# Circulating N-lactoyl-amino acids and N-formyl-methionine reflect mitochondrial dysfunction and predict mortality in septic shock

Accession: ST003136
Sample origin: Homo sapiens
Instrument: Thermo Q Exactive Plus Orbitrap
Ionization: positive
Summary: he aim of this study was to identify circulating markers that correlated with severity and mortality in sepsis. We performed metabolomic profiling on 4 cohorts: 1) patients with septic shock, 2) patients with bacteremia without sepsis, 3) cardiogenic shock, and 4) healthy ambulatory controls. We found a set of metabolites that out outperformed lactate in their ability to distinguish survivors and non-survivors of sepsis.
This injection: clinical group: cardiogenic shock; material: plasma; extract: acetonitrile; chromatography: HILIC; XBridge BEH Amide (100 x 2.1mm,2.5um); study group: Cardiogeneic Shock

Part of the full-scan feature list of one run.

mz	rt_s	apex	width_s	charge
172.119	248	1.9e5	11	-
375.709	248	1.8e5	5	-
214.143	248	1.8e5	13	-
667.905	248	1.8e5	13	-
353.696	248	1.7e5	5	-
641.317	248	1.6e5	5	-
234.167	248	1.6e5	6	-
632.363	248	1.6e5	11	-
130.050	248	1.4e5	9	-
74.023	248	1.4e5	8	-
700.924	248	1.3e5	11	2
297.105	248	1.3e5	6	-
397.722	248	1.3e5	5	-
148.076	248	1.3e5	6	-
97.065	248	1.2e5	6	-
214.047	248	1.1e5	5	-
342.178	248	9.5e4	6	-
236.170	248	9.1e4	5	-
253.056	249	8.3e5	9	-
706.384	249	7.7e5	7	1
281.113	249	7.0e5	6	-
362.209	249	5.8e5	7	2
303.095	249	4.7e5	6	-
120.044	249	4.1e5	8	-
85.028	249	3.3e5	9	-
765.333	249	2.6e5	12	1
651.369	249	1.4e5	7	-
884.529	249	1.4e5	13	3
690.924	249	9.8e4	8	2
711.931	249	8.5e4	13	-
210.050	251	9.3e5	9	1
662.358	251	8.7e5	7	1
646.416	251	2.1e5	7	1
495.241	251	2.0e5	5	-
220.064	251	1.9e5	7	-
164.070	251	1.7e5	12	-
290.134	251	1.6e5	6	-
261.094	251	9.7e4	17	-
173.081	251	9.2e4	6	-
269.030	251	8.3e4	5	-
618.332	252	1.2e6	6	1
574.306	252	9.3e5	6	1
613.299	252	5.7e5	9	1
296.149	252	4.0e5	7	-
173.092	252	3.3e5	7	-
323.160	252	2.8e5	8	1
74.071	252	2.3e5	8	-
284.064	252	2.2e5	5	-
345.142	252	1.7e5	7	-
615.314	252	1.6e5	9	-
149.019	252	1.6e5	8	-
263.110	252	1.5e5	5	-
203.053	252	1.4e5	13	-
579.262	252	1.2e5	5	-
309.142	252	1.1e5	8	-
260.075	252	1.1e5	6	-
256.118	252	9.0e4	5	-
343.163	252	8.2e4	7	-
677.278	252	6.4e4	11	-
530.280	253	5.1e5	7	1
326.145	253	2.5e5	8	-
287.160	253	2.4e5	12	-
153.066	253	2.0e5	7	-
407.188	253	1.3e5	5	-
212.991	253	1.1e5	5	-
451.214	253	1.1e5	5	-
254.136	253	8.3e4	5	-
219.097	253	8.0e4	5	-
787.315	253	7.9e4	8	-
305.164	253	7.5e4	6	-
519.194	253	6.6e4	7	-
183.074	254	3.0e5	6	-
161.092	254	2.2e5	5	-
132.110	254	1.5e5	7	-
223.020	254	1.4e5	7	-
655.296	255	4.6e5	8	1
176.066	255	4.5e5	7	-
188.092	255	2.5e5	5	-
363.162	255	1.9e5	5	-
620.399	255	1.2e5	7	-
173.128	255	1.2e5	7	-
484.244	255	1.1e5	6	-
630.348	255	1.0e5	11	-
170.081	255	9.4e4	5	-
572.269	255	6.8e4	5	-
314.180	256	1.1e6	6	1
146.117	256	4.4e5	7	-
273.048	256	4.3e5	6	-
492.222	256	3.4e5	6	1
297.154	256	3.3e5	6	-
479.202	256	3.2e5	15	1
319.136	256	2.7e5	5	-
486.254	256	2.4e5	6	-
184.064	256	2.2e5	6	-
366.187	256	1.2e5	5	-
206.045	256	9.3e4	13	-
190.107	256	8.5e4	7	-
216.084	256	7.8e4	6	-
403.189	256	7.0e4	11	-
429.165	256	6.3e4	13	-
154.084	258	4.9e5	6	-
176.029	258	4.5e5	5	-
137.068	258	3.5e5	8	-
190.155	258	3.1e5	6	-
90.055	258	2.2e5	6	-
217.068	258	2.1e5	7	-
640.368	258	1.7e5	6	-
187.057	258	1.7e5	7	-
402.284	258	1.4e5	5	-
286.114	258	1.3e5	8	-
191.081	258	9.8e4	13	-
355.263	258	9.8e4	5	-
306.137	258	9.6e4	6	-
607.351	258	9.0e4	11	-
103.050	258	7.6e4	11	-
371.032	258	7.6e4	7	-
176.139	258	7.1e4	23	-
117.113	258	6.3e4	14	-
770.960	258	6.2e4	13	-
70.065	258	6.0e4	10	-
150.077	258	5.9e4	6	-
230.139	259	1.1e6	7	1
283.032	259	4.6e5	8	-
277.104	259	3.1e5	7	-
295.151	259	2.2e5	6	-
255.123	259	1.5e5	6	-
760.711	259	1.0e5	8	-
97.076	259	9.0e4	12	-
192.102	259	8.6e4	6	-
121.028	259	7.9e4	5	-
749.453	259	7.3e4	8	2
442.228	259	7.0e4	5	-
253.128	260	1.0e6	5	-
245.077	260	8.0e5	7	1
270.154	260	7.9e5	6	-
289.040	260	6.3e5	7	1
275.110	260	3.9e5	5	-
533.110	260	2.9e5	6	-
255.134	260	2.7e5	6	-
618.384	260	2.5e5	7	1
209.056	260	2.3e5	7	-
295.126	260	1.2e5	5	-
155.045	260	1.1e5	7	-
223.107	260	1.0e5	7	-
555.091	260	1.0e5	5	-
189.123	260	1.0e5	8	-
760.963	260	1.0e5	11	-
305.014	260	9.8e4	7	-
179.045	260	7.7e4	5	-
738.949	260	7.6e4	6	-
511.128	260	7.4e4	5	-
127.050	260	6.5e4	20	-
803.729	260	6.1e4	10	-
142.086	261	8.5e5	7	1
215.064	261	4.0e5	7	-
263.139	261	3.1e5	7	-
606.348	261	2.8e5	12	-
473.064	261	1.7e5	7	-
546.254	261	1.5e5	7	1
767.348	261	1.1e5	14	1
167.093	261	1.1e5	10	-
193.082	261	8.9e4	6	-
227.102	261	8.1e4	6	-
827.001	261	8.1e4	11	2
160.043	261	7.4e4	5	-
749.705	261	6.3e4	8	-
314.123	262	5.7e5	5	-
637.355	262	2.5e5	7	1
159.113	262	1.9e5	8	-
336.105	262	1.7e5	5	-
168.077	262	1.2e5	10	-
205.082	262	1.1e5	7	-
804.738	262	1.1e5	10	2
288.180	262	1.0e5	11	-
782.975	262	1.0e5	10	-
793.731	262	9.8e4	11	2
551.209	262	9.4e4	7	-
138.091	262	9.4e4	7	-
400.269	262	9.1e4	8	-
258.073	262	8.6e4	5	-
771.969	262	8.3e4	7	-
209.102	264	1.1e6	5	-
231.084	264	6.8e5	5	-
304.161	264	5.4e5	7	-
284.064	264	3.9e5	6	-
305.043	264	2.6e5	5	-
632.400	264	2.5e5	7	1
293.136	264	2.0e5	6	-
403.320	264	2.0e5	6	-
385.310	264	1.9e5	6	-
226.128	264	1.9e5	5	-
247.106	264	1.7e5	7	-
615.373	264	1.7e5	6	1
152.070	264	1.5e5	6	-
163.096	264	1.4e5	5	-
240.084	264	1.4e5	10	-
659.337	264	1.2e5	7	-
771.718	264	1.1e5	8	-
604.332	264	1.0e5	11	-
597.362	264	9.3e4	5	-
782.725	264	8.9e4	10	2
413.017	264	8.1e4	6	-
804.485	264	7.9e4	13	2
837.505	264	7.7e4	7	2
225.086	264	6.6e4	8	-
793.478	264	6.5e4	8	2
160.097	265	8.6e5	6	1
164.070	265	6.1e5	8	-
274.165	265	3.9e5	6	1
344.158	265	3.4e5	8	1
322.176	265	2.6e5	6	-
769.365	265	1.8e5	7	1
604.311	265	1.7e5	10	-
140.037	265	1.7e5	6	-
380.229	265	1.3e5	6	-
746.468	265	1.1e5	5	-
815.745	265	1.0e5	10	2
200.092	265	9.7e4	11	-
159.149	265	9.7e4	10	-
837.757	265	9.4e4	8	2
279.134	265	9.0e4	6	-
277.089	265	8.8e4	6	-
848.763	265	8.8e4	7	-
249.109	265	8.4e4	7	-
305.150	265	8.1e4	6	-
657.383	265	7.5e4	6	-
291.191	265	7.3e4	5	-
305.086	265	7.3e4	5	-
195.024	265	7.2e4	7	-
485.276	265	7.1e4	8	-
870.776	265	6.3e4	6	2
321.181	265	6.0e4	5	-
860.022	265	5.9e4	7	-
319.165	266	8.4e5	6	1
182.081	266	6.6e5	8	1
165.013	266	4.5e5	8	-
132.107	266	4.0e5	8	-
348.238	266	3.3e5	6	1
197.078	266	2.0e5	6	-
132.109	266	1.9e5	7	-
237.087	266	1.8e5	8	-
132.152	266	1.2e5	4	-
259.069	266	9.6e4	6	-
243.074	266	8.8e4	6	-
826.751	266	8.8e4	10	-
228.994	266	8.5e4	7	-
635.371	266	7.8e4	7	-
613.358	266	7.6e4	7	2
848.513	266	7.0e4	7	2
141.066	266	6.2e4	15	-
292.174	266	6.2e4	7	-
124.076	266	6.1e4	26	-
115.075	266	5.9e4	5	-
158.081	267	6.4e5	6	-
188.128	267	5.8e5	7	-
176.066	267	4.1e5	6	-
132.097	267	4.0e5	7	-
140.070	267	2.9e5	6	-
80.948	267	2.4e5	23	-
275.123	267	2.3e5	7	-
171.113	267	1.5e5	8	-
98.060	267	1.4e5	10	-
450.259	267	1.3e5	5	-
297.105	267	1.2e5	7	-
176.092	267	1.1e5	6	-
341.147	267	1.0e5	6	-
231.134	267	8.8e4	5	-
237.019	267	8.7e4	5	-
475.247	267	8.6e4	5	-
569.332	267	8.2e4	7	-
132.051	267	7.8e4	6	-
132.110	267	7.1e4	6	-
317.149	267	6.7e4	8	-
221.092	269	5.1e5	10	-
194.079	269	3.3e5	7	-
215.102	269	3.1e5	7	-
483.260	269	3.0e5	8	1
428.218	269	2.5e5	10	1
156.065	269	2.4e5	6	-
353.191	269	2.2e5	7	-
673.307	269	1.8e5	12	1
291.120	269	1.6e5	11	-
261.144	269	1.5e5	5	-
180.063	269	1.5e5	7	-
157.072	269	1.5e5	6	-
137.071	269	1.4e5	24	-
324.080	269	1.4e5	6	-
196.058	269	1.4e5	6	-
840.365	269	1.1e5	7	1
174.076	269	1.1e5	5	-
134.118	269	9.3e4	26	-
220.108	269	8.9e4	32	-
179.054	269	8.8e4	5	-
188.176	269	8.8e4	44	-
257.113	269	8.6e4	5	-
131.083	269	8.2e4	5	-
392.095	269	7.6e4	5	-
605.315	269	6.8e4	11	-
129.102	270	7.6e5	7	1
206.040	270	6.4e5	6	-
186.076	270	5.0e5	10	1
138.055	270	4.0e5	8	-
126.055	270	1.8e5	12	-
127.039	270	1.6e5	5	-
120.066	270	1.6e5	5	-
203.081	270	1.5e5	7	-
592.368	270	1.4e5	5	-
242.113	270	1.4e5	6	-
585.270	270	1.1e5	8	-
151.084	270	7.1e4	6	-
695.288	270	6.3e4	12	-
277.116	270	6.1e4	6	-
175.058	271	8.3e5	7	-
260.053	271	8.2e5	8	1
128.071	271	5.5e5	8	-
230.139	271	4.2e5	8	-
144.066	271	4.0e5	10	-
478.207	271	3.1e5	7	-
199.058	271	1.7e5	5	-
182.102	271	1.5e5	5	-
235.071	271	1.4e5	8	-
74.071	271	1.3e5	7	-
465.169	271	1.2e5	7	-
321.078	271	9.2e4	6	-
295.086	271	7.8e4	6	-
398.253	271	7.3e4	7	-
245.113	271	6.8e4	6	-
99.066	271	6.5e4	22	-
192.102	271	6.0e4	6	-
87.044	271	5.9e4	6	-
187.058	272	6.3e5	6	-
170.117	272	2.7e5	8	-
165.076	272	1.8e5	7	-
76.039	272	9.3e4	7	-
147.022	272	9.2e4	5	-
120.102	272	8.7e4	7	-
279.031	272	8.3e4	8	-
188.049	272	7.6e4	6	-
217.118	273	1.1e6	6	1
239.100	273	7.0e5	6	-
162.014	273	5.0e5	6	-
132.066	273	4.1e5	7	-
85.028	273	3.8e5	6	-
215.064	273	3.3e5	6	-
102.037	273	2.7e5	6	-
154.047	273	2.2e5	6	-
204.044	273	2.0e5	7	-
180.099	273	1.5e5	6	-
283.140	273	1.3e5	6	-
281.110	273	1.1e5	6	-
243.139	273	1.0e5	6	-
216.171	273	1.0e5	6	-
241.118	273	9.3e4	7	-
240.120	273	9.1e4	5	-
159.065	273	8.6e4	6	-
220.151	273	8.0e4	5	-
253.079	273	7.5e4	5	-
195.068	273	7.0e4	8	-
127.086	273	6.7e4	28	-
231.037	273	6.7e4	5	-
267.095	273	6.7e4	5	-
112.076	273	6.5e4	13	-
211.108	273	6.1e4	6	-
200.128	275	9.9e5	6	1
222.097	275	8.4e5	10	-
224.113	275	7.1e5	6	-
102.055	275	6.7e5	8	-
175.071	275	6.3e5	6	-
306.001	275	6.3e5	8	-
178.089	275	5.8e5	5	-
157.061	275	5.5e5	5	-
161.063	275	5.0e5	5	-
148.042	275	4.1e5	6	-
606.328	275	3.4e5	10	1
194.022	275	3.4e5	8	-
302.196	275	3.2e5	6	1
433.070	275	2.9e5	7	-
262.068	275	2.8e5	5	-
228.117	275	2.7e5	5	-
284.020	275	2.6e5	10	-
263.089	275	2.4e5	5	-
477.213	275	2.3e5	10	-
151.058	275	2.3e5	5	-
87.026	275	2.2e5	6	-
295.151	275	2.1e5	5	-
470.191	275	1.8e5	5	-
251.075	275	1.7e5	6	-
359.124	275	1.6e5	10	-
261.217	275	1.6e5	6	-
265.090	275	1.2e5	5	-
101.060	275	1.1e5	5	-
327.983	275	1.1e5	8	-
247.079	275	1.1e5	6	-
194.102	275	1.0e5	7	-
166.975	275	1.0e5	5	-
151.056	275	1.0e5	6	-
321.975	275	9.8e4	8	-
430.161	275	9.8e4	13	-
234.087	275	9.3e4	11	-
252.109	275	9.2e4	5	-
